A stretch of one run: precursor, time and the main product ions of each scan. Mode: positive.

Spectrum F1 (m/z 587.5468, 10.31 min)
No.	m/z	intensidad (%)
1	587.5421	100
2	236.0427	12
3	117.0897	11
4	471.0596	10
5	190.9748	10
6	499.1345	9
7	157.1194	9
8	373.1726	9
9	264.9625	8
10	261.1273	7
11	546.9991	7
12	299.1747	7
13	540.5110	7
14	559.0118	6
15	586.0461	6
16	155.0992	6
17	392.3155	6
18	241.0023	6
19	585.4147	6
20	396.9990	6
21	421.2070	5
22	520.3359	5

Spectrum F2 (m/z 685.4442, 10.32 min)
No.	m/z	intensidad (%)
1	117.9602	100
2	406.3121	89
3	615.4825	81
4	595.0605	68
5	184.0749	68
6	236.0892	64
7	644.5685	62
8	683.4106	61
9	267.0004	57
10	420.0146	57
11	310.9224	53
12	202.9497	48
13	423.9594	45
14	466.8827	45
15	207.9986	44
16	683.2639	42
17	562.5537	41
18	587.4698	41
19	617.5450	41
20	683.6315	41
21	681.5541	40
22	681.6013	35

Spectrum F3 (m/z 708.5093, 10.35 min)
No.	m/z	intensidad (%)
1	551.3286	100
2	495.2657	79
3	607.3937	73
4	663.4546	55
5	552.3326	39
6	608.3919	33
7	496.2668	23
8	439.2068	19
9	664.4569	18
10	609.4047	7
11	440.2006	5
12	497.2705	5
13	553.3281	4
14	405.0034	2
15	610.3807	2
16	421.2920	2
17	553.2787	2

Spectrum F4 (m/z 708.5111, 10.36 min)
No.	m/z	intensidad (%)
1	551.3279	100
2	607.3903	96
3	495.2668	90
4	663.4548	64
5	608.3934	56
6	552.3291	47
7	496.2688	32
8	664.4578	25
9	439.2014	15
10	609.3950	14
11	665.4612	8
12	440.2030	4
13	553.3328	3
14	552.4167	3
15	439.1660	3
16	497.2668	3
17	498.2829	2
18	605.9715	2
19	606.4349	2

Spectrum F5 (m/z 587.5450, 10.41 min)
No.	m/z	intensidad (%)
1	587.5435	100
2	403.0118	19
3	133.0596	18
4	545.0377	17
5	207.0752	16
6	267.9612	13
7	261.0511	13
8	387.8011	13
9	455.9827	11
10	328.9949	11
11	558.0296	11
12	519.2566	11
13	285.0139	10
14	457.0323	10
15	422.3638	9
16	476.2639	9
17	585.2851	9
18	115.9694	8
19	117.9624	8
20	355.0170	6

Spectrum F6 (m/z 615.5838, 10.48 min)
No.	m/z	intensidad (%)
1	615.5829	100
2	559.5214	47
3	331.1093	14
4	613.5978	14
5	560.5170	14
6	613.4829	13
7	145.9785	12
8	415.2772	11
9	213.0053	10
10	498.9805	10
11	591.2156	9
12	393.0148	9
13	253.1570	9
14	613.3940	8
15	483.9698	8
16	484.9801	8
17	528.9736	8
18	573.4680	7
19	303.0073	7
20	358.9901	7
21	613.3491	7
22	531.3292	6

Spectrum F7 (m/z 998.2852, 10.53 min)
No.	m/z	intensidad (%)
1	355.0695	100
2	371.0977	89
3	359.0303	47
4	223.0650	45
5	356.0745	43
6	429.0850	42
7	430.0930	34
8	372.1035	31
9	285.0098	30
10	360.0297	29
11	415.0429	29
12	299.0611	28
13	445.1244	24
14	281.0512	23
15	357.0731	19
16	341.0193	18
17	373.0906	16
18	361.0277	15
19	240.0892	14
20	267.0055	14
21	447.0836	13
22	225.0329	13

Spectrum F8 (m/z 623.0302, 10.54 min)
No.	m/z	intensidad (%)
1	540.0051	100
2	623.0281	88
3	477.9937	49
4	558.0138	27
5	475.9944	20
6	393.9735	18
7	456.0020	17
8	331.9568	13
9	413.9817	10
10	541.0237	9
11	351.9627	8
12	415.9758	8
13	478.9915	8
14	204.9725	7
15	289.9404	7
16	248.9902	6
17	513.2703	6
18	332.9336	6
19	227.9238	6
20	228.9773	6
21	396.9583	6
22	206.9647	5

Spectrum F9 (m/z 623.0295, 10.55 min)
No.	m/z	intensidad (%)
1	623.0284	100
2	540.0056	64
3	558.0152	37
4	477.9867	23
5	475.9884	19
6	433.9850	14
7	351.9606	14
8	393.9788	14
9	457.9739	13
10	415.9875	11
11	457.0048	10
12	541.0071	10
13	391.9837	10
14	413.9695	9
15	259.9789	8
16	312.2351	8
17	539.8818	7
18	356.9605	7
19	386.9708	7
20	254.9283	7
21	157.0979	7
22	331.9539	7

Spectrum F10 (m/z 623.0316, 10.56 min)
No.	m/z	intensidad (%)
1	540.0098	100
2	623.0293	83
3	413.9753	43
4	477.9851	32
5	393.9762	30
6	475.9913	28
7	331.9480	21
8	455.9805	21
9	558.0214	20
10	621.4185	19
11	457.9877	14
12	339.1373	12
13	411.9764	11
14	285.9537	11
15	541.0372	10
16	416.9578	10
17	332.9362	10
18	229.9219	9
19	559.0303	9
20	267.9452	9
21	158.9853	9
22	309.9525	8

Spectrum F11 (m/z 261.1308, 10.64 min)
No.	m/z	intensidad (%)
1	261.1286	100
2	132.0563	14
3	161.1026	12
4	147.0905	11
5	231.1586	9
6	203.1271	8
7	140.9732	6
8	259.1153	3

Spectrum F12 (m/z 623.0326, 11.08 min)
No.	m/z	intensidad (%)
1	623.0323	100
2	540.0042	52
3	475.9978	46
4	415.9754	39
5	455.9845	34
6	393.9774	23
7	433.9887	17
8	331.9533	17
9	496.0084	16
10	413.9830	16
11	223.0743	14
12	329.9638	14
13	601.0688	13
14	540.9951	13
15	229.9205	12
16	478.9751	12
17	418.9568	12
18	558.0413	11
19	352.1903	11
20	333.9776	11
21	334.9710	11
22	567.2190	11

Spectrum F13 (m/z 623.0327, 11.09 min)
No.	m/z	intensidad (%)
1	540.0011	100
2	623.0333	82
3	558.0184	43
4	541.0080	36
5	415.9733	29
6	478.0061	28
7	542.0070	27
8	475.9922	25
9	455.9889	23
10	539.9365	21
11	394.9712	18
12	115.0840	16
13	433.9830	15
14	313.1324	15
15	107.9692	14
16	620.3596	14
17	531.3186	14
18	146.0027	13
19	329.9634	13
20	267.9453	13
21	129.0091	13
22	274.9349	13

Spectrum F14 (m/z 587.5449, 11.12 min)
No.	m/z	intensidad (%)
1	587.5478	100
2	115.9660	15
3	173.1191	14
4	360.3337	13
5	406.2482	11
6	545.3589	11
7	146.0712	10
8	201.0168	10
9	215.1351	10
10	433.0085	10
11	335.1350	9
12	323.0843	9
13	186.9884	9
14	539.9731	9
15	249.9369	8
16	238.2171	8
17	236.9118	8
18	565.3976	8
19	586.0370	8
20	159.9658	7
21	190.9026	6
22	558.0131	6

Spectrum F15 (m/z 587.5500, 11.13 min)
No.	m/z	intensidad (%)
1	587.5440	100
2	324.0388	17
3	585.5268	16
4	176.0631	16
5	553.8325	14
6	226.9501	14
7	547.0195	13
8	585.2904	13
9	335.1521	13
10	162.9942	13
11	519.2657	13
12	543.2687	13
13	584.4842	12
14	252.9668	12
15	184.8925	12
16	456.9007	11
17	354.9608	11
18	558.0074	11
19	205.0806	11
20	517.1414	11
21	567.8710	11
22	452.1078	10

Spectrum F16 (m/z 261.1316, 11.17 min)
No.	m/z	intensidad (%)
1	261.1319	100
2	193.0922	17
3	176.1458	14
4	182.0767	13
5	210.8844	11
6	259.1901	11
7	221.1665	9

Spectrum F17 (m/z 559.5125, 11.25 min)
No.	m/z	intensidad (%)
1	559.5161	100
2	515.3082	25
3	422.3062	16
4	372.8925	15
5	190.9734	14
6	158.9662	13
7	226.9525	12
8	275.0966	11
9	414.1510	11
10	423.1325	11
11	354.0463	10
12	290.1396	8
13	429.0375	8
14	557.3191	6
15	557.2660	5
16	160.8449	4

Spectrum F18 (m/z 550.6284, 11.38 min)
No.	m/z	intensidad (%)
1	550.6298	100
2	278.9826	20
3	136.9182	19
4	341.0871	17
5	319.0561	17
6	439.0924	16
7	247.1181	15
8	548.5283	15
9	519.2399	13
10	463.0144	12
11	280.1290	12
12	392.1617	11
13	510.9978	11
14	548.4622	9
15	261.9180	8
16	273.0345	8
17	507.3358	8
18	489.1660	6

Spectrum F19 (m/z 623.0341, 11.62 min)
No.	m/z	intensidad (%)
1	623.0383	100
2	540.0045	90
3	289.9480	45
4	477.9962	37
5	455.9827	37
6	393.9801	35
7	348.9893	32
8	558.0045	31
9	167.0435	27
10	336.9656	27
11	270.9580	26
12	479.0083	26
13	477.9230	26
14	520.0200	23
15	200.0175	23
16	387.2987	23
17	413.9383	23
18	475.9975	23
19	414.9583	22
20	129.9881	22
21	283.0063	21
22	352.9467	21

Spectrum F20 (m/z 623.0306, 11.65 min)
No.	m/z	intensidad (%)
1	540.0057	100
2	623.0380	79
3	351.9654	39
4	477.9885	36
5	413.9753	31
6	476.0402	26
7	478.0346	24
8	416.9744	20
9	621.3766	19
10	267.9445	18
11	310.9506	18
12	329.9729	18
13	289.9304	17
14	477.1291	17
15	475.9877	16
16	558.0034	16
17	182.9628	16
18	331.9607	16
19	222.9809	15
20	236.9918	15
21	147.9979	14
22	172.9873	13

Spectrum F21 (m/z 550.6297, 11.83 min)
No.	m/z	intensidad (%)
1	550.6263	100
2	265.0573	21
3	328.0183	15
4	483.0118	15
5	438.9835	15
6	321.1274	14
7	331.1535	12
8	158.9591	12
9	299.2034	11
10	258.9641	11
11	506.3036	11
12	276.9445	10
13	386.1720	10
14	330.1771	10
15	548.2354	10
16	190.9037	9
17	511.9845	9
18	412.0979	8
19	547.4930	8
20	184.9711	8
21	520.9532	8
22	481.2587	8

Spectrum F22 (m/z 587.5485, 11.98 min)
No.	m/z	intensidad (%)
1	587.5536	100
2	517.0142	13
3	177.0595	11
4	567.3577	10
5	319.2632	10
6	283.0872	10
7	455.3237	9
8	585.4121	9
9	518.9758	9
10	327.3616	8
11	369.0131	8
12	558.0257	8
13	475.9995	8
14	448.9864	8
15	366.2059	7
16	251.0101	7
17	311.0494	6
18	371.1717	6
19	499.3634	6
20	346.9335	5
21	388.9595	5
22	517.2743	5

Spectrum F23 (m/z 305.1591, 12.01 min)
No.	m/z	intensidad (%)
1	305.1625	100
2	303.1334	19
3	174.0795	15
4	299.0601	14
5	303.0938	13
6	258.1928	11
7	247.1391	10
8	301.8415	5

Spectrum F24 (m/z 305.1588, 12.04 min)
No.	m/z	intensidad (%)
1	305.1616	100
2	187.0375	9

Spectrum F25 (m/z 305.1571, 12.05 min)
No.	m/z	intensidad (%)
1	305.1562	100
2	303.1394	29
3	178.9865	11
4	169.0482	10
5	222.0136	5
6	134.0132	4

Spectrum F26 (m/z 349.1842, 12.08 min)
No.	m/z	intensidad (%)
1	349.1829	100
2	134.0196	16
3	171.0388	15
4	171.9679	13
5	259.1109	11
6	347.1837	9
7	213.0175	8

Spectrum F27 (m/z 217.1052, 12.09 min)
No.	m/z	intensidad (%)
1	217.1043	100
2	202.1359	11
3	150.1010	10
4	188.1307	9
5	176.1101	8
6	119.0828	4

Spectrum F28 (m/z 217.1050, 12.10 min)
No.	m/z	intensidad (%)
1	217.1049	100
2	185.0956	14
3	176.1001	14
4	121.0779	8
5	148.0950	7
6	202.0788	5
7	175.1403	5

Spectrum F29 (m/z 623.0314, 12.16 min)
No.	m/z	intensidad (%)
1	540.0045	100
2	623.0288	78
3	558.0140	49
4	477.9844	32
5	393.9694	31
6	455.9887	27
7	331.9518	19
8	415.9688	17
9	413.9806	16
10	289.9413	15
11	475.9883	15
12	291.9432	14
13	541.0126	13
14	349.9608	8
15	395.9656	8
16	287.9547	7
17	274.9324	7
18	267.9340	7
19	478.9917	7
20	456.9795	6
21	329.9490	6
22	310.3167	6

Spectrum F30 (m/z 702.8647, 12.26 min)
No.	m/z	intensidad (%)
1	226.9511	100
2	362.9277	21
3	158.9642	18
4	227.9521	6
5	294.9369	6
6	430.9055	5
7	210.0486	3
8	261.9093	2
9	421.2138	2
10	698.8250	2
11	323.2013	2

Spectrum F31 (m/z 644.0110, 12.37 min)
No.	m/z	intensidad (%)
1	644.0102	100
2	622.0494	16
3	633.1199	13
4	262.2505	12
5	465.6511	12
6	521.8862	12
7	266.9246	12
8	288.8874	12
9	576.8729	12
10	547.8536	11
11	414.6884	11
12	401.7057	11
13	601.9814	11
14	329.1430	10
15	588.9345	10
16	546.6981	10
17	403.7947	5

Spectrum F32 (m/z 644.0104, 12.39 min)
No.	m/z	intensidad (%)
1	644.0107	100
2	236.8173	14
3	161.9678	13
4	204.8945	12
5	338.1527	11
6	394.7996	11
7	530.9753	11
8	207.8657	10
9	477.1849	10
10	353.7600	9
11	240.8287	9
12	359.3315	9
13	414.2214	9
14	325.8137	9
15	183.8755	8
16	439.7770	8
17	198.8852	8
18	528.2936	8
19	516.2119	8
20	296.0266	8
21	351.9662	8
22	358.8889	8

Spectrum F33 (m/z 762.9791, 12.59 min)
No.	m/z	intensidad (%)
1	721.9513	100
2	677.9634	68
3	695.9719	65
4	602.0194	50
5	739.9656	46
6	678.9653	37
7	722.9548	19
8	740.9705	14
9	246.8608	13
10	350.9415	13
11	678.0727	13
12	395.9561	12
13	245.9377	12
14	266.9150	11
15	447.8961	11
16	504.8979	11
17	540.0367	11
18	657.9665	11
19	562.6504	10
20	591.7306	10
21	282.8778	10
22	351.9683	10

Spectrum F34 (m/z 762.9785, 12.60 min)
No.	m/z	intensidad (%)
1	677.9556	100
2	721.9506	82
3	695.9635	58
4	675.9623	30
5	602.0164	25
6	705.9665	17
7	722.9465	17
8	693.9664	15
9	677.9027	14
10	739.9678	14
11	719.9598	13
12	706.6123	12
13	737.9492	12
14	540.0139	11
15	192.9131	11
16	696.9938	10
17	451.7709	10
18	254.8777	10
19	554.9606	9
20	498.0037	8
21	657.9693	8
22	603.0278	8

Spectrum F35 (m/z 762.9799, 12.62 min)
No.	m/z	intensidad (%)
1	677.9653	100
2	721.9529	62
3	695.9719	49
4	602.0179	38
5	678.9811	26
6	739.9709	22
7	230.8916	18
8	677.8790	16
9	719.9858	16
10	540.0115	13
11	455.9957	12
12	693.9737	10
13	741.9730	10
14	347.7962	9
15	705.9947	9
16	136.0736	9
17	722.9632	9
18	696.9183	9
19	271.9441	9
20	478.9970	9
21	675.9540	8
22	243.1304	8

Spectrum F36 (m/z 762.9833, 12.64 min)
No.	m/z	intensidad (%)
1	677.9700	100
2	602.0190	66
3	678.9702	66
4	540.0092	60
5	695.9677	48
6	721.9605	38
7	722.9536	30
8	541.0002	24
9	739.9641	19
10	719.9722	19
11	455.9867	18
12	582.0047	16
13	204.9765	16
14	679.9799	16
15	701.9747	15
16	347.8163	15
17	635.9435	15
18	380.8714	15
19	246.8585	14
20	469.8918	14
21	397.9004	14
22	705.9803	13

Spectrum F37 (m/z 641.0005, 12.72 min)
No.	m/z	intensidad (%)
1	602.0184	100
2	603.0320	29
3	337.8078	22
4	149.9347	21
5	329.8727	18
6	559.1672	18
7	622.0241	17
8	435.6997	16
9	540.7642	16
10	600.7074	16
11	603.7524	15
12	311.0070	15
13	453.1854	15
14	360.9801	15
15	603.3028	14
16	582.0117	14
17	376.8212	14
18	416.7411	14
19	543.6830	14
20	444.7339	13
21	311.9349	13
22	562.6450	11

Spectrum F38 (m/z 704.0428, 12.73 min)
No.	m/z	intensidad (%)
1	644.0070	100
2	596.1459	14
3	602.0180	14
4	478.9670	13
5	582.0026	12
6	645.0117	12
7	278.9125	11
8	507.9801	11
9	386.0768	10
10	430.6954	10
11	622.0321	10
12	462.8107	10
13	588.2236	10
14	675.1072	10
15	463.1159	9
16	240.0303	9
17	650.0671	9
18	237.0377	9
19	602.6445	9
20	554.8303	8
21	470.8185	8
22	645.9663	8

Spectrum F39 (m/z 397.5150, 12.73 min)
No.	m/z	intensidad (%)
1	115.9606	100
2	373.9568	14
3	133.9707	13
4	113.9601	12
5	277.9628	12
6	125.9869	10
7	134.9738	10
8	316.9758	9
9	220.8055	8
10	270.9185	8
11	331.9541	8
12	376.9428	8
13	126.9633	8
14	276.9688	8
15	331.2137	7
16	247.9265	7
17	309.9621	7
18	332.9373	7
19	292.8134	7
20	243.9392	7
21	269.9389	7
22	329.9653	6

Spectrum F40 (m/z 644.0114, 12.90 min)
No.	m/z	intensidad (%)
1	644.0136	100
2	602.0154	68
3	232.9207	20
4	639.9608	18
5	512.8177	15
6	520.8528	13
7	355.9545	13
8	587.8608	13
9	353.9434	13
10	558.0549	13
11	293.0199	12
12	604.1734	12
13	266.9628	11
14	524.7157	11
15	436.7593	11
16	358.2102	10
17	603.0182	9
18	619.9719	9
19	540.0084	8
20	562.1520	8
21	413.9656	7
22	519.0237	7

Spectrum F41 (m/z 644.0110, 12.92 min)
No.	m/z	intensidad (%)
1	644.0087	100
2	602.0322	20
3	503.9655	14
4	617.9761	14
5	279.8998	12
6	540.0005	10
7	291.0116	9
8	290.8917	8
9	432.8864	8
10	318.9316	8
11	560.7710	8
12	312.8149	8
13	484.7850	7
14	266.9298	7
15	508.2464	7
16	599.9600	6
17	447.7453	6
18	511.9648	6
19	580.8658	6
20	542.7397	6
21	594.9395	6
22	573.0861	5

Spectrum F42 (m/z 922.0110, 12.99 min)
No.	m/z	intensidad (%)
1	922.0087	100
2	176.0769	20
3	491.8911	15
4	292.9549	15
5	747.9466	14
6	302.1287	13
7	623.0169	12
8	622.0300	12
9	770.5465	12
10	580.6484	11
11	844.1944	10
12	316.9589	10
13	715.6095	10
14	671.0474	9
15	603.6899	9
16	680.1608	9
17	301.1357	7
18	763.8646	7
19	697.9539	7
20	719.6727	6
21	755.6466	5
22	839.8993	5

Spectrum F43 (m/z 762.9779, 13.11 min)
No.	m/z	intensidad (%)
1	677.9608	100
2	721.9514	82
3	695.9665	69
4	602.0306	46
5	678.9796	32
6	693.9552	29
7	739.9526	27
8	622.0405	27
9	540.0123	25
10	675.9850	25
11	204.9788	21
12	742.1377	17
13	222.0977	16
14	291.9482	16
15	685.9856	15
16	501.9984	15
17	609.8606	14
18	719.9528	14
19	696.9821	13
20	722.9696	13
21	635.9574	13
22	374.8560	12

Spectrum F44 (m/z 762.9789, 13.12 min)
No.	m/z	intensidad (%)
1	721.9581	100
2	677.9572	71
3	678.9659	33
4	695.9681	32
5	722.9658	31
6	602.0320	30
7	693.9734	30
8	739.9894	25
9	705.9912	22
10	615.9495	16
11	540.0253	16
12	541.0162	15
13	540.0009	15
14	520.0126	14
15	319.0902	13
16	506.8961	13
17	220.8942	12
18	719.9698	12
19	339.8290	12
20	603.0587	11
21	396.7475	11
22	494.0222	11

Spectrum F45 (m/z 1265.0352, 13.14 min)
No.	m/z	intensidad (%)
1	644.0174	100
2	645.0216	25
3	288.9107	13
4	1152.7191	12
5	622.0620	12
6	525.6640	11
7	857.8688	11
8	819.3806	9
9	857.1769	9
10	1135.9335	8
11	637.5602	8
12	868.0089	8
13	1153.8391	8
14	912.4613	6
15	1131.0551	6
16	608.0339	4
17	1143.0739	4

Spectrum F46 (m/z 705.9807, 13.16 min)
No.	m/z	intensidad (%)
1	644.0184	100
2	705.9888	52
3	602.0107	31
4	309.0563	20
5	133.9653	18
6	622.0240	15
7	503.7074	15
8	220.9319	14
9	639.9539	13
10	272.9702	12
11	659.9171	12
12	180.0582	11
13	296.8621	10
14	487.7929	10
15	581.9943	10
16	679.9803	10
17	516.9968	9
18	302.2071	9
19	645.0049	9
20	592.9590	8
21	603.0527	8
22	685.9762	8

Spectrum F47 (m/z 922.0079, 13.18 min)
No.	m/z	intensidad (%)
1	922.0016	100
2	622.0441	20
3	301.1997	11
4	768.8926	9
5	302.1466	8
6	540.0220	7
7	712.6360	7
8	684.0132	7
9	721.9598	7
10	759.9849	7
11	853.3492	6
12	577.3967	5
13	729.9263	4
14	806.8239	4

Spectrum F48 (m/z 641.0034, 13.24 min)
No.	m/z	intensidad (%)
1	602.0156	100
2	557.9971	56
3	462.3686	32
4	432.9387	29
5	541.9933	26
6	448.7716	25
7	538.7770	25
8	601.9628	23
9	563.0217	22
10	540.9882	20
11	315.0978	19
12	583.0150	19
13	539.6556	18
14	542.9825	17
15	582.0228	17
16	486.9187	14

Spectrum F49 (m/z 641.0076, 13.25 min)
No.	m/z	intensidad (%)
1	602.0292	100
2	393.8929	26
3	408.7239	22
4	147.9124	21
5	306.0180	20
6	540.0013	19
7	565.2040	18
8	641.0004	18
9	384.8551	17
10	622.0457	14
11	560.8603	13
12	603.0457	13
13	483.1502	10

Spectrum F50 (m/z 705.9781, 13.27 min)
No.	m/z	intensidad (%)
1	644.0126	100
2	705.9716	37
3	602.0293	25
4	622.0497	19
5	230.8910	14
6	657.8098	11
7	685.9966	10
8	161.0513	10
9	559.0264	9
10	498.7843	8
11	501.9785	8
12	645.0147	7
13	601.9843	7
14	548.7180	6
15	296.9351	5
16	485.8646	5

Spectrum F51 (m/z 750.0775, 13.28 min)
No.	m/z	intensidad (%)
1	129.0527	100
2	705.9782	54
3	602.0389	22
4	350.9175	18
5	708.9500	17
6	517.9875	17
7	729.9223	15
8	532.0396	15
9	705.8109	14
10	622.0449	13
11	477.9801	12
12	331.9631	12
13	714.9698	12
14	730.9413	12
15	686.0326	12
16	695.9437	11
17	707.0020	11
18	316.8450	11
19	671.8945	10
20	580.9170	9
21	711.9205	9
22	567.8769	9

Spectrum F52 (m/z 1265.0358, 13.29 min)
No.	m/z	intensidad (%)
1	644.0120	100
2	645.0203	26
3	581.6960	17
4	1108.2128	15
5	788.7991	12
6	370.1632	11
7	1010.3408	9
8	175.0214	9
9	564.6609	9
10	807.2014	9
11	347.8142	8
12	992.0846	8
13	919.7742	8
14	530.6556	7
15	832.7692	6
16	864.9222	5

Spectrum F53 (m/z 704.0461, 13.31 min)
No.	m/z	intensidad (%)
1	644.0108	100
2	602.0190	42
3	645.0153	34
4	685.9526	29
5	310.8273	21
6	207.9800	17
7	233.1023	17
8	597.5984	16
9	506.9681	14
10	540.0082	14
11	372.8676	13
12	657.9720	11
13	268.9199	10
14	562.6782	10
15	515.9513	9
16	643.9263	8
17	678.0144	7
18	447.5065	7
19	539.9739	7
20	558.0029	7
21	441.4583	6
22	549.7230	5

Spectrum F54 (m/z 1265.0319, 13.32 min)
No.	m/z	intensidad (%)
1	644.0046	100
2	646.0021	25
3	586.7789	16
4	622.0238	14
5	751.1767	14
6	645.0197	13
7	556.7896	11
8	513.0507	10
9	959.4462	9
10	1084.7739	8
11	899.1827	7
12	951.9940	6
13	1124.4023	6
14	655.1331	5
15	1151.5459	5

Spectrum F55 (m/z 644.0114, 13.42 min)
No.	m/z	intensidad (%)
1	644.0143	100
2	602.0287	48
3	518.0068	13
4	234.9644	11
5	352.8788	11
6	251.0339	11
7	224.9425	9
8	563.1824	9
9	525.9135	9
10	455.9701	9
11	439.9411	8
12	542.0802	7
13	603.9993	7
14	626.9145	7
15	523.0071	7
16	637.9745	7
17	438.7786	6
18	466.8347	6
19	352.9456	5

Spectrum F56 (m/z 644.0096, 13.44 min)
No.	m/z	intensidad (%)
1	602.0197	100
2	313.2060	49
3	336.9516	40
4	391.0859	37
5	478.9913	33
6	582.0084	32
7	302.9228	32
8	332.8957	32
9	342.8550	31
10	603.0458	30
11	310.9498	29
12	562.0074	27
13	604.0445	27
14	639.9749	26
15	288.8176	26
16	617.9714	23
17	371.9489	20
18	289.9405	17
19	373.9633	17

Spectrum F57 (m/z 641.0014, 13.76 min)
No.	m/z	intensidad (%)
1	602.0289	100
2	301.9320	37
3	243.9242	32
4	313.2112	30
5	194.9499	30
6	318.8347	27
7	453.1838	25
8	465.3246	25
9	562.0081	24
10	144.9991	23
11	437.0143	23
12	148.9335	20
13	492.8547	19
14	603.4455	18
15	558.0511	18
16	345.9332	18
17	456.9803	17
18	478.8125	16
19	212.8711	16
20	603.0375	16
21	546.6156	13
22	488.8238	13

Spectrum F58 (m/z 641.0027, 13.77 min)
No.	m/z	intensidad (%)
1	602.0165	100
2	641.0024	43
3	524.7079	34
4	291.9723	29
5	603.0389	29
6	582.0120	25
7	550.9122	24
8	371.9743	22
9	547.8079	22
10	586.9183	20
11	238.9254	19
12	602.1443	18
13	413.8384	18
14	601.0621	15
15	604.0076	15
16	494.1364	12

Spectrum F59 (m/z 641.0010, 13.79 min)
No.	m/z	intensidad (%)
1	602.0175	100
2	532.7082	24
3	319.0022	21
4	418.9556	18
5	456.2576	18
6	637.9608	15
7	603.0221	14
8	498.7806	13
9	514.7592	12
10	641.0014	11
11	477.9991	11
12	598.0611	11
13	517.9975	10
14	432.8892	10
15	583.0131	9
16	538.9561	9
17	584.2635	8
18	178.8991	6

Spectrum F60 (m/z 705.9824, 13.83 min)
No.	m/z	intensidad (%)
1	644.0068	100
2	705.9799	28
3	602.0164	23
4	622.0326	20
5	645.0104	18
6	685.9792	15
7	601.8389	13
8	625.1165	10
9	604.1602	10
10	336.9083	9
11	447.8051	9
12	518.0057	8
13	582.0516	8
14	390.6934	8
15	677.9791	8
16	202.8354	8
17	580.0173	7
18	248.8601	7
19	581.9431	7
20	666.9915	6
21	351.0376	5
22	562.0031	5

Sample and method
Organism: Oculina patagonica
Instrument: maXis
Setting: 20 °C
Treatment: V. mediterranei alone in membrane
Material: coral tissue
Method: C18 reversed phase, ESI positive, maXis Q-TOF
Data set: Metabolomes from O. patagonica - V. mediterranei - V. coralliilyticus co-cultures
